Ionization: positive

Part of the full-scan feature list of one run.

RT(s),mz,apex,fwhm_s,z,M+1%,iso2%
290,347.119,5.5e1,3,-,-,-
291,130.009,6.3e1,13,-,-,-
291,468.185,4.2e1,4,-,-,-
291,183.102,3.8e1,3,-,-,-
292,541.183,1.3e2,4,1,37,-
292,757.164,1.1e2,5,-,-,-
292,229.976,5.2e1,4,-,-,-
292,620.084,3.6e1,4,-,-,-
293,719.113,1.3e2,5,-,-,-
293,1019.225,8.8e1,4,1,58,-
293,1060.172,8.4e1,4,1,66,-
293,1413.253,8.0e1,4,-,-,-
293,547.141,7.3e1,4,-,-,-
293,1401.244,4.1e1,3,1,44,-
293,1143.228,4.1e1,3,-,-,-
293,723.130,3.9e1,4,-,-,-
293,1089.152,3.5e1,8,-,-,-
293,207.289,1.3e2,3,-,-,-
293,545.126,1.1e2,8,-,-,-
293,531.112,1.1e2,3,-,-,-
293,1073.168,1.0e2,4,-,-,-
293,503.119,9.0e1,4,-,-,-
293,682.176,8.9e1,4,1,45,-
293,1021.248,8.5e1,3,-,-,-
293,369.099,7.8e1,5,-,-,-
293,391.063,6.9e1,5,-,-,-
293,1399.241,6.1e1,4,-,-,-
293,412.008,5.8e1,6,-,-,-
293,589.115,5.7e1,5,-,-,-
293,696.168,5.6e1,8,-,-,-
293,326.068,5.0e1,3,-,-,-
293,559.095,4.5e1,2,-,-,-
293,1070.170,4.3e1,4,-,-,-
293,871.191,3.5e1,2,-,-,-
294,665.138,9.2e1,4,-,-,-
294,331.115,8.0e1,5,-,-,-
294,619.077,7.5e1,3,-,-,-
294,413.011,7.2e1,4,-,-,-
294,663.120,6.3e1,4,-,-,-
294,885.215,6.1e1,4,1,53,-
294,695.147,5.8e1,3,-,-,-
294,650.123,5.6e1,6,-,-,-
294,1043.217,5.4e1,4,-,-,-
294,811.162,4.9e1,4,-,-,-
294,1383.288,4.6e1,4,-,-,-
294,1036.253,3.9e1,4,-,-,-
294,1153.223,3.6e1,3,-,-,-
294,179.070,1.1e2,5,-,-,-
294,601.063,5.7e1,5,1,60,-
294,155.071,5.0e1,5,-,-,-
294,137.060,4.5e1,4,-,-,-
294,176.044,4.4e1,8,-,-,-
295,392.042,1.3e2,6,-,-,-
295,147.044,1.1e2,4,-,-,-
295,419.154,8.3e1,4,-,-,-
295,817.159,6.6e1,5,-,-,-
295,351.016,5.5e1,9,-,-,-
295,783.195,5.2e1,3,-,-,-
295,1123.270,4.8e1,5,-,-,-
295,350.008,1.1e2,7,-,-,-
295,464.210,9.3e1,5,1,42,-
295,812.150,8.1e1,4,-,-,-
295,469.180,7.7e1,6,-,-,-
296,473.072,5.4e1,3,-,-,-
296,561.159,1.1e2,3,-,-,-
296,251.186,5.2e1,9,-,-,-
297,365.169,8.0e1,5,1,32,-
297,251.181,6.1e1,5,-,-,-
297,948.284,4.3e1,5,-,-,-
298,699.185,1.1e2,5,-,-,-
298,739.085,1.1e2,5,-,-,-
298,372.127,1.1e2,5,-,-,-
298,733.084,9.7e1,5,-,-,-
298,394.000,9.6e1,4,-,-,-
298,513.088,8.7e1,5,-,-,-
298,529.021,6.9e1,5,-,-,-
298,633.112,6.8e1,4,-,-,-
298,732.099,6.3e1,4,-,-,-
298,1019.246,5.9e1,4,-,-,-
298,355.068,5.7e1,5,-,-,-
298,380.040,4.3e1,5,-,-,-
298,600.058,4.1e1,6,-,-,-
298,741.072,3.6e1,4,-,-,-
299,699.195,1.0e2,4,-,-,-
299,720.124,7.8e1,10,-,-,-
299,527.098,6.9e1,4,-,-,-
299,393.075,6.2e1,4,-,-,-
299,680.145,5.9e1,4,-,-,-
299,1047.222,5.2e1,4,-,-,-
299,386.141,5.0e1,4,-,-,-
299,743.087,3.7e1,4,-,-,-
299,455.183,3.9e1,5,-,-,-
300,396.005,8.9e1,3,-,-,-
300,327.072,6.5e1,10,-,-,-
303,538.228,4.3e1,4,-,-,-
304,718.270,5.2e1,3,-,-,-
304,341.139,5.1e1,4,-,-,-
305,182.190,1.0e2,4,1,15,-
306,541.194,5.6e1,5,-,-,-
307,559.205,9.6e1,5,-,-,-
